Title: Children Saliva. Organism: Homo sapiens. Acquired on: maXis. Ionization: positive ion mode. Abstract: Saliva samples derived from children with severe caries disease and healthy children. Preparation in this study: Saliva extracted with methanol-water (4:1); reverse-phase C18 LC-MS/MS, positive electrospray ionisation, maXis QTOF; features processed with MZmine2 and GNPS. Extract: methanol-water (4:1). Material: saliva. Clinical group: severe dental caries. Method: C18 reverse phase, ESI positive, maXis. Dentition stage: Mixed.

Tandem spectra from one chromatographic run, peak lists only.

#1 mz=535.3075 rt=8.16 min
medium (5-30%): [135.0457	167.0943	170.0246	191.0691	198.9935	207.2142	215.1026	223.0705	229.2120	230.1244	235.0865	249.0202	257.1230	274.3058	280.2621	281.0993	312.1731	313.1819	361.1889	362.2082	367.1115	387.2812	399.2491	399.2678	444.3528	472.3489	493.3528	495.2977	496.3136	515.4078	532.3406	532.4608	533.3386	533.3829]
large (30-100%): [471.3428	535.3082]

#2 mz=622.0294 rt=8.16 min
small (0-5%): [118.1236	145.1018	168.9590	185.9495	243.2344	298.2612	311.9421	451.2625	579.4040]
medium (5-30%): [124.0879	186.9604	209.9511	225.9282	226.0998	239.0133	321.2294	331.9367	336.9494	349.9680	351.9559	357.3028	426.2284	447.3746	455.9884	475.9956	476.9943	477.9557	540.0114	541.0266	558.0023	561.3753	596.9730	619.4196	619.4618	620.4762]
large (30-100%): [622.0356]

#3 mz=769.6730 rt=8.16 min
small (0-5%): [133.0869	165.9824	180.0048	180.9760	180.9946	195.0736	195.9984	196.9927	198.9872	210.9892	214.0064	214.9831	219.1637	220.0281	221.0260	223.0209	239.0355	249.0802	250.0845	263.1120	339.0862	427.3224	436.2705	439.3468	451.2789	485.2516	593.7621]
medium (5-30%): [164.9867	179.0007	184.0776	194.9970	197.0117	213.0043	228.9979	435.2814]
large (30-100%): [769.6696]

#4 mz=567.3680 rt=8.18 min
small (0-5%): [83.0895	97.0736	123.1243	184.1763	208.1866	257.2143	277.1558	279.2023	280.2085	286.2368	290.1663	318.1975	328.1738	365.3016	379.2177	382.1225	382.3078	385.2420	392.2408	397.2870	419.2252	420.2340	507.4315	523.4556	525.3250	550.4200	551.4182	564.6270	565.3729]
medium (5-30%): [277.1784	278.1859	327.1544	329.1796	367.2484	549.4112]
large (30-100%): [567.3701]

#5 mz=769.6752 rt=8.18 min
small (0-5%): [165.9789	166.9743	180.9858	181.0054	183.9831	195.9991	197.9713	198.0068	198.9933	207.0299	213.0077	215.0188	233.0493	237.0575	249.0839	267.0907	284.0934	285.9869	290.1013	393.2694	409.2965	411.2136	419.3318	435.2250	435.2830	585.1924	767.3137	767.5483]
medium (5-30%): [164.9848	178.9987	194.9959	197.0072	210.9909	229.0041	281.1039]
large (30-100%): [769.6722]

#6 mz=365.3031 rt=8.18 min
small (0-5%): [125.1285	327.3071	363.3090]
medium (5-30%): [85.0669	93.0596	137.1280	165.1776	181.1599	195.1736	197.0817	203.1789	205.1574	211.1306	211.2053	217.8610	280.2611	297.1040	306.2815	325.3048	349.2073	349.3640	363.2697	363.3376]
large (30-100%): [365.3030]

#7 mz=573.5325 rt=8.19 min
medium (5-30%): [105.0013	123.1161	153.0914	168.1823	178.9973	179.1779	207.1270	247.2369	251.0900	254.0714	260.1363	273.1327	279.1870	292.1312	315.1896	341.2984	361.1570	366.9434	373.1782	403.2192	434.4056	455.4195	473.2739	501.4466	502.4539	515.3317	529.3550	529.3806	530.3887	541.4369	545.3825	570.3857	571.3851	571.5205]
large (30-100%): [500.4452	573.5338]

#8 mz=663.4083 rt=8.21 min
medium (5-30%): [115.0772	166.1067	188.0936	189.1091	190.0981	190.1340	204.0901	205.1428	252.2066	266.0839	273.1653	275.2023	326.2589	339.3473	351.9241	363.1786	370.2039	375.2967	383.1385	394.3315	407.2005	430.3141	435.0958	455.2295	477.7637	490.4015	495.3188	497.3681	521.3095	523.4647	576.2993	602.5101	607.3426	622.3249	641.0201]
large (30-100%): [663.4067]

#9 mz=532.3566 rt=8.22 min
small (0-5%): [250.0728]
medium (5-30%): [306.1333	362.1937	418.2576	475.3236	495.2975]
large (30-100%): [249.0670	305.1301	361.1921	417.2558	473.3183	474.3212]

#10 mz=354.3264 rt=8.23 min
medium (5-30%): [83.0852	85.0480	101.0375	144.0947	167.1416	179.1049	197.1972	202.1702	261.2567	289.2866	295.2822	311.2747	312.2722	313.2939	314.3266	319.3148	322.2581	333.2955	336.2755	336.3060	337.0327	352.3505]
large (30-100%): [88.0784	99.0612	171.1453	312.3280	313.3175	331.3014]

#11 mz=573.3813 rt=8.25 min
small (0-5%): [189.0521	252.0601	267.1080	289.0934	304.9998	305.1255	315.1721	345.1531	367.3287	400.3503	430.3336	453.3331	465.3181	473.2826	473.3443	481.3309	496.2968	500.2904	502.4609	518.3455	531.3000	542.1390	543.8809	546.3638	557.3909]
medium (5-30%): [121.1033	434.4111	457.2847	499.4243	500.4435	501.4454	571.3963	571.5219]
large (30-100%): [101.0711]

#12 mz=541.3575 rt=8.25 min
medium (5-30%): [163.0748	170.1003	237.1857	249.0656	306.1325	309.1666	356.0731	357.0710	375.1667	380.9885	435.3364	474.4342	525.3671	539.4308	539.4618]
large (30-100%): [111.1152	149.0970	195.1398	196.1116	229.1877	236.9610	239.1275	241.2144	305.1325	361.1942	397.2354	473.2875	473.3164	475.3416	489.5048	497.2987	507.3930	525.3252	538.3667	539.3961	541.3569]
